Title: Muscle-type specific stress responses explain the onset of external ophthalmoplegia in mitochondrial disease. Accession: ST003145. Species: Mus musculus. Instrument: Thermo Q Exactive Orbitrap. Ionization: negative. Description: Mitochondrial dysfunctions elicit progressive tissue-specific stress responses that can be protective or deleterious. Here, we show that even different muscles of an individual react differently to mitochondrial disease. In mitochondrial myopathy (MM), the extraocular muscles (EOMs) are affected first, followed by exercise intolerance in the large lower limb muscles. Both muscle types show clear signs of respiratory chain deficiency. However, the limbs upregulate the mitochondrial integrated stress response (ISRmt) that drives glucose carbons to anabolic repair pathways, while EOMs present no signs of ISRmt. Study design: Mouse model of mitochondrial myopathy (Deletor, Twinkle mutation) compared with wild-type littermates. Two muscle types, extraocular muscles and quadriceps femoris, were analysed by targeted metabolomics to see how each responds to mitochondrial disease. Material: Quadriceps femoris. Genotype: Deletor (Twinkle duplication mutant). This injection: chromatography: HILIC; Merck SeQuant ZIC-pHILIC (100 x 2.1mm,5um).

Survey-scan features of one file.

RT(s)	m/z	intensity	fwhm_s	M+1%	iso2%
668	60.980	6.0e6	8	-	-
668	96.970	1.6e6	6	-	-
669	59.014	2.8e6	28	-	-
669	173.515	7.3e5	9	-	-
669	77.346	3.7e5	6	-	-
669	86.762	3.5e5	12	-	-
669	211.002	3.5e5	12	-	-
670	267.074	4.7e6	9	14	-
670	78.959	2.6e6	8	-	-
670	135.031	1.7e6	12	-	-
670	77.235	1.7e6	10	-	-
670	133.014	6.3e5	8	-	-
670	77.234	5.9e5	10	-	-
670	138.980	5.3e5	9	-	-
670	89.002	3.4e5	78	-	-
671	60.981	6.4e6	3	-	-
671	577.061	6.3e6	10	21	-
673	459.032	2.2e6	12	-	-
673	347.063	1.6e6	13	-	-
673	143.108	4.1e5	33	-	-
673	231.016	3.3e5	12	-	-
674	60.942	1.0e6	44	-	-
675	488.059	9.1e5	8	-	-
676	85.030	3.7e5	41	-	-
677	140.012	2.7e6	10	-	-
677	103.041	3.7e5	6	-	-
678	74.994	4.1e5	7	-	-
678	59.997	3.5e5	19	-	-
680	59.014	2.6e6	5	-	-
680	322.045	1.5e6	7	-	-
680	230.016	6.7e5	18	-	-
681	145.014	1.2e6	8	-	-
681	101.025	4.9e5	14	-	-
681	62.013	4.3e5	14	-	-
681	179.056	3.6e5	7	-	-
682	103.004	1.6e6	7	-	-
683	445.017	4.3e6	9	-	-
683	326.989	2.5e6	7	-	-
684	542.993	1.2e6	6	-	-
685	60.981	5.3e6	7	-	-
685	59.985	5.4e5	80	-	-
687	254.913	3.9e5	17	-	-
688	60.989	2.5e6	5	-	-
688	96.973	1.3e6	14	-	-
688	96.966	7.1e5	23	-	-
689	196.951	1.6e6	23	-	-
689	586.855	1.4e6	15	-	-
689	158.926	1.2e6	18	-	-
689	294.928	9.5e5	15	-	-
689	129.056	8.4e5	9	-	-
689	227.202	6.7e5	12	-	-
690	488.878	3.7e6	13	-	-
690	212.075	3.2e6	33	-	-
690	255.233	3.0e6	17	19	-
690	121.041	9.3e5	23	-	-
690	601.139	7.2e5	15	-	-
690	187.002	6.5e5	15	-	-
690	283.265	5.9e5	6	-	-
690	699.120	3.6e5	7	-	-
690	640.973	3.2e5	11	-	-
690	135.031	2.8e5	7	-	-
691	503.162	8.4e5	17	-	-
691	80.965	6.9e5	15	-	-
691	89.047	4.5e5	116	-	-
691	115.040	2.8e5	23	-	-
693	98.974	1.4e6	24	-	-
693	132.972	8.2e5	11	-	-
693	684.835	5.6e5	20	-	-
694	96.944	7.8e5	18	-	-
694	194.873	3.6e5	9	-	-
695	61.006	8.2e6	6	-	-
695	230.991	2.6e6	11	-	-
695	60.998	1.7e6	27	-	-
695	178.940	6.5e5	20	-	-
695	72.993	5.7e5	9	-	-
695	96.945	5.5e5	15	-	-
695	512.823	4.5e5	25	-	-
696	59.014	3.5e6	15	-	-
696	96.973	1.2e6	24	-	-
696	102.057	2.9e5	11	-	-
697	87.009	8.4e5	30	-	-
697	275.022	7.2e5	10	-	-
697	266.968	5.8e5	8	-	-
697	189.052	5.5e5	13	-	-
698	71.014	3.6e6	11	-	-
698	168.991	2.0e6	10	-	-
698	133.055	1.0e6	11	-	-
701	61.006	8.3e6	14	-	-
701	174.947	5.2e5	32	-	-
701	283.264	4.6e5	33	-	-
702	61.006	8.4e6	4	-	-
703	232.902	3.2e5	14	-	-
704	179.056	2.9e6	12	-	-
704	101.061	5.3e5	8	-	-
704	216.929	2.4e5	6	-	-
706	80.965	5.1e5	32	-	-
706	96.996	4.6e5	7	-	-
706	254.913	4.1e5	10	-	-
706	173.017	2.7e5	8	-	-
707	565.049	8.7e5	7	-	-
